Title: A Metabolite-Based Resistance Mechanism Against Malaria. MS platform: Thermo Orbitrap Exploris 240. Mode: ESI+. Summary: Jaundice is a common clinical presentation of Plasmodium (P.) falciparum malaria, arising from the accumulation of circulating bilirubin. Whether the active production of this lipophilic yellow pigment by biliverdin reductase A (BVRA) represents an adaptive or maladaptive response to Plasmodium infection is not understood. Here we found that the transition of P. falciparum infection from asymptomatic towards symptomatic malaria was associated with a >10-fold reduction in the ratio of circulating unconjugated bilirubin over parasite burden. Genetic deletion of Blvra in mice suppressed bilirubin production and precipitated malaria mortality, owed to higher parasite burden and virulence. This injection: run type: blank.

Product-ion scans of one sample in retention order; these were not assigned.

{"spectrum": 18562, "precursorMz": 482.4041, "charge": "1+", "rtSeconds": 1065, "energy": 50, "peakList": [[69.9492, 884], [119.0550, 759], [136.0899, 767], [301.2031, 999], [395.7541, 865], [440.8619, 829]]}

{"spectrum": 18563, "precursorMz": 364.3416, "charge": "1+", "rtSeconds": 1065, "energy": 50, "peakList": [[72.0634, 926], [73.2326, 839], [181.4896, 980], [238.2741, 834], [302.1955, 999]]}

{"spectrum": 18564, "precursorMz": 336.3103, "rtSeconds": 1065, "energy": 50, "peakList": [[80.9186, 871], [95.2823, 994], [219.2736, 999], [282.6319, 987]]}

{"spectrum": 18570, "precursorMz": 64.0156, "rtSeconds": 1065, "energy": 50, "peakList": [[41.3019, 828], [41.3882, 801], [43.5488, 805], [44.6643, 896], [45.4991, 837], [47.3743, 841], [48.9310, 999], [49.9732, 828], [51.3236, 877], [53.2817, 822], [53.7408, 835], [55.1765, 985], [55.6315, 967], [56.7726, 819], [57.4123, 840], [58.2874, 834], [59.3510, 799], [60.8872, 820]]}

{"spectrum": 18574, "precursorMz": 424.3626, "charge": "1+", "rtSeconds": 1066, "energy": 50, "peakList": [[80.0649, 868], [216.6010, 999]]}

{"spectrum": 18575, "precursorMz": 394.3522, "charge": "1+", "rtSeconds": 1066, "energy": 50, "peakList": [[124.9322, 830], [132.4630, 773], [169.7357, 868], [196.4786, 782], [232.1875, 805], [243.7760, 781], [277.3647, 999]]}

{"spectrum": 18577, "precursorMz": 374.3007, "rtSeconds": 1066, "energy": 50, "peakList": [[70.2208, 915], [73.2793, 999], [183.9764, 983], [214.9413, 897], [267.3087, 905]]}

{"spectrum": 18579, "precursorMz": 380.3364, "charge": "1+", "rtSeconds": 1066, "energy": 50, "peakList": [[59.4944, 896], [74.7324, 827], [90.7767, 901], [90.8147, 999], [113.0952, 858], [118.9622, 923], [135.6877, 986]]}

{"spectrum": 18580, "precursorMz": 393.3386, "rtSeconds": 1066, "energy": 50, "peakList": [[63.9849, 314], [75.8019, 374], [79.5702, 351], [100.4666, 371], [108.4855, 318], [233.6629, 337], [240.6996, 328], [322.2527, 999], [330.5716, 346]]}

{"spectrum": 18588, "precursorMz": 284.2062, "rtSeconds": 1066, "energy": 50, "peakList": [[54.8691, 849], [63.5010, 902], [67.8773, 962], [80.0584, 927], [98.3771, 999], [269.9422, 840]]}

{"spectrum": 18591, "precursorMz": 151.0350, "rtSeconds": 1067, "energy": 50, "peakList": [[45.0336, 999], [46.4053, 401], [50.5681, 367], [58.6521, 386]]}

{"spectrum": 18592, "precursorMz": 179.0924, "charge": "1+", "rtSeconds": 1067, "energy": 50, "peakList": [[70.9544, 999]]}

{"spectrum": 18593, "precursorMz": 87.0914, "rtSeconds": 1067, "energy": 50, "peakList": [[42.6468, 669], [47.5239, 571], [48.7371, 610], [55.0402, 561], [55.5231, 606], [55.6223, 656], [66.7359, 670], [76.2465, 651], [87.0913, 999]]}

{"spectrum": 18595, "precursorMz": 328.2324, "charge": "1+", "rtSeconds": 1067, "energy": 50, "peakList": [[94.3328, 999], [119.7518, 960], [154.7702, 908], [199.5495, 812]]}

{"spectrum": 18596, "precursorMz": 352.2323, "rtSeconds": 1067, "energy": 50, "peakList": [[53.9773, 999], [55.3979, 713], [57.1534, 703], [57.1949, 788], [87.2205, 749], [94.0442, 746], [218.9894, 721]]}

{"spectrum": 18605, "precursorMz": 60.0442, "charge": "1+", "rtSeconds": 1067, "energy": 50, "peakList": [[42.0336, 12], [43.0178, 314], [60.0443, 999]]}

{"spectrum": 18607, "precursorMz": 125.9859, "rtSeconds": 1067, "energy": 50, "peakList": [[56.6990, 999], [87.7545, 898], [94.2333, 904], [95.4459, 819]]}

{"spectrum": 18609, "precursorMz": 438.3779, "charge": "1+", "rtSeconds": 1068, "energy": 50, "peakList": [[83.8792, 930], [245.2409, 899], [329.1550, 999], [434.9784, 851]]}

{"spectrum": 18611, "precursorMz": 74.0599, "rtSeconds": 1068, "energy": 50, "peakList": [[46.0650, 999]]}

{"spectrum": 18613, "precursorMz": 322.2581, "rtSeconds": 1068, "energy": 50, "peakList": [[50.4737, 917], [105.3050, 909], [197.2366, 999], [250.1622, 959]]}

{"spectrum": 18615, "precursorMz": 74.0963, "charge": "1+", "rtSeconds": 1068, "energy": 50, "peakList": [[46.0650, 110], [74.0963, 999]]}

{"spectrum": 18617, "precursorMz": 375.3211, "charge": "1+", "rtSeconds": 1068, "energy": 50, "peakList": [[80.0425, 934], [129.0253, 955], [287.1127, 957], [323.1028, 999]]}

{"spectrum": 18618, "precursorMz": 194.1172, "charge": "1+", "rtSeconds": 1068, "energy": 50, "peakList": [[58.0651, 375], [107.0493, 297], [135.0440, 999], [194.1180, 408]]}

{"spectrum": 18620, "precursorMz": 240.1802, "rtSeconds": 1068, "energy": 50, "peakList": [[64.9668, 999], [74.9177, 980], [108.8078, 970], [116.8241, 874], [122.1902, 915], [142.9382, 979], [180.4281, 962]]}

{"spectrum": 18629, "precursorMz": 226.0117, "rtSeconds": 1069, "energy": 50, "peakList": [[52.3736, 767], [95.0728, 817], [95.1104, 999], [115.5894, 802], [151.4166, 776], [160.4067, 678]]}

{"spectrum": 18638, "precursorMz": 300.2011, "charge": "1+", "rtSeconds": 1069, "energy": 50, "peakList": [[67.2536, 999], [73.1980, 841], [91.0759, 993], [146.9302, 960], [167.3619, 878]]}

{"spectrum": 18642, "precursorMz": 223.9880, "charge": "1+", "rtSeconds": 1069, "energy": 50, "peakList": [[87.5324, 883], [106.7581, 750], [202.7009, 999]]}

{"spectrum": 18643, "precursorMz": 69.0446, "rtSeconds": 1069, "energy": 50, "peakList": [[49.3493, 160], [54.4491, 161], [57.2665, 160], [69.0446, 999]]}

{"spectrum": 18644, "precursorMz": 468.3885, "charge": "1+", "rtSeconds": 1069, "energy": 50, "peakList": [[89.0598, 999], [91.8694, 875], [143.1738, 947], [176.0970, 842], [259.9283, 848], [289.0421, 911]]}

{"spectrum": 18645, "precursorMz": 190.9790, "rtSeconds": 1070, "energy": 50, "peakList": [[57.5191, 799], [77.0845, 888], [94.1792, 965], [152.1663, 863], [181.1110, 999]]}

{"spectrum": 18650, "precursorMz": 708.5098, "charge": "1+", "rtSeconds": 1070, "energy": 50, "peakList": [[83.0024, 119], [327.0775, 663], [383.1398, 483], [439.2039, 457], [495.2636, 999], [551.3278, 822], [607.3923, 448]]}

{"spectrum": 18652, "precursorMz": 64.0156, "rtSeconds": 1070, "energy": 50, "peakList": [[44.4339, 999], [47.4579, 988]]}

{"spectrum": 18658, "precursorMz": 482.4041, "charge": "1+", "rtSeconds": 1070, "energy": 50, "peakList": [[57.0659, 999], [69.8835, 921], [174.0097, 979], [452.8360, 935]]}

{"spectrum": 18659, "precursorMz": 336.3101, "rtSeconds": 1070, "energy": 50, "peakList": [[88.0389, 879], [97.0831, 999], [192.0406, 858], [230.8413, 962]]}

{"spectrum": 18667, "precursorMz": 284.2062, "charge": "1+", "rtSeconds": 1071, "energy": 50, "peakList": [[51.1824, 999], [53.8499, 901], [54.2081, 783], [57.8330, 779], [108.4720, 920], [136.9431, 908], [169.7332, 893], [192.1292, 955]]}

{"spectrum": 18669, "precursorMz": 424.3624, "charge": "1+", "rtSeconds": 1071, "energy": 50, "peakList": [[68.3036, 821], [74.2379, 862], [399.6126, 999]]}

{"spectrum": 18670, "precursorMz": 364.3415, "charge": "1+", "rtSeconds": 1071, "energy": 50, "peakList": [[218.8757, 999]]}

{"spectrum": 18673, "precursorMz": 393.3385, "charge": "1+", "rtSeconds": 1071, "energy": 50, "peakList": [[64.0728, 335], [64.0773, 398], [202.1631, 383], [216.9909, 412], [322.2538, 999], [348.3420, 405]]}

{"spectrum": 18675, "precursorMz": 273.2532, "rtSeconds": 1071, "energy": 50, "peakList": [[54.5112, 929], [167.0734, 994], [233.9929, 999]]}

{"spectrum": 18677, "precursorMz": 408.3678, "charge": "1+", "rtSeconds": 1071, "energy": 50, "peakList": [[52.8895, 791], [84.3269, 855], [90.7365, 796], [100.0234, 964], [155.0956, 999]]}

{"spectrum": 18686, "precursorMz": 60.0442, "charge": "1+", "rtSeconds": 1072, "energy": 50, "peakList": [[42.0337, 22], [43.0178, 333], [60.0443, 999]]}

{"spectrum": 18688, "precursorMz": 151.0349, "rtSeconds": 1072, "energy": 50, "peakList": [[45.0334, 999], [63.9734, 402], [75.9113, 369], [101.0222, 358]]}

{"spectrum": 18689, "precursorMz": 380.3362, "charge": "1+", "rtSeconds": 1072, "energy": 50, "peakList": [[70.6053, 881], [80.5823, 864], [94.7167, 872], [161.7013, 872], [258.5855, 884], [285.6227, 896], [369.6579, 999]]}

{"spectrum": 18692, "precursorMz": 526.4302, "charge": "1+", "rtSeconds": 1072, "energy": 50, "peakList": [[56.8545, 878], [68.2276, 723], [73.3197, 677], [89.0598, 999], [97.2228, 649], [109.1395, 628], [285.6911, 628]]}

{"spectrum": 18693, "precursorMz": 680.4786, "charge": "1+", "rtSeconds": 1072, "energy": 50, "peakList": [[94.0645, 931], [126.1660, 899], [157.0065, 999], [628.3060, 909]]}

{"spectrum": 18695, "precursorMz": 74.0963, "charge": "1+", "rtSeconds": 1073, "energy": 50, "peakList": [[46.0650, 100], [74.0964, 999]]}

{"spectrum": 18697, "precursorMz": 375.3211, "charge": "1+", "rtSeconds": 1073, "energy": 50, "peakList": [[56.5258, 852], [83.9630, 851], [84.1776, 744], [89.3721, 820], [105.7576, 879], [151.8427, 767], [235.4442, 999], [363.3079, 933]]}

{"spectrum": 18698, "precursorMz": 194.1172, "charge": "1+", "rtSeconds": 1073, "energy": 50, "peakList": [[58.0652, 335], [106.8630, 97], [107.0496, 173], [135.0443, 999], [194.1180, 550]]}

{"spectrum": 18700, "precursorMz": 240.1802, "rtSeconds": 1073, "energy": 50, "peakList": [[50.2186, 939], [62.9735, 905], [66.7262, 929], [96.9176, 999], [144.7319, 910], [210.7299, 935]]}

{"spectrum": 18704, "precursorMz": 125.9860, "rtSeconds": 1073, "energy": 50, "peakList": [[52.7035, 876], [68.7695, 921], [69.6401, 908], [85.0925, 999]]}

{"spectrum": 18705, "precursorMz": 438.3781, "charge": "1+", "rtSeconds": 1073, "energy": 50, "peakList": [[127.0445, 678], [132.9457, 781], [194.7917, 763], [379.7407, 999]]}

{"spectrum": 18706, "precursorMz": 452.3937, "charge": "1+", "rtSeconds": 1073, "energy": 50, "peakList": [[59.8897, 774], [82.1085, 999], [153.8935, 862], [377.9357, 849]]}

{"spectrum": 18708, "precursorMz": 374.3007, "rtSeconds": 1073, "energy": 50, "peakList": [[50.6756, 965], [62.4282, 986], [78.7963, 979], [81.2508, 989], [97.0002, 947], [112.4293, 999], [286.8480, 945]]}

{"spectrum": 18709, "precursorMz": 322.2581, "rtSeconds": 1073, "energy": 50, "peakList": [[82.0549, 759], [282.3309, 999]]}

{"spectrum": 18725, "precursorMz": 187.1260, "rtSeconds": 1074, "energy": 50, "peakList": [[57.6686, 350], [84.4163, 326], [118.9671, 888], [119.9753, 999], [121.5589, 444], [133.7450, 414], [138.0233, 385]]}

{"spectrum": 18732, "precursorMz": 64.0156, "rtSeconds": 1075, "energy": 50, "peakList": [[54.4400, 999]]}

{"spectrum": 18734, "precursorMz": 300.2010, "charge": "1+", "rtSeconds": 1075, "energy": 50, "peakList": [[61.6806, 972], [275.0453, 999]]}

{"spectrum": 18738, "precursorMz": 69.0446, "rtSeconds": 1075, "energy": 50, "peakList": [[45.0380, 150], [69.0446, 999]]}

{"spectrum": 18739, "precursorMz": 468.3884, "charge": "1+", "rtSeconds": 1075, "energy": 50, "peakList": [[51.8098, 812], [57.6693, 826], [68.0258, 871], [69.0588, 999], [122.4725, 903], [136.5198, 913], [211.4859, 810], [412.8701, 986]]}

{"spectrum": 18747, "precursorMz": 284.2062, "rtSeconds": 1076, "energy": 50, "peakList": [[134.7033, 929], [281.9850, 999]]}
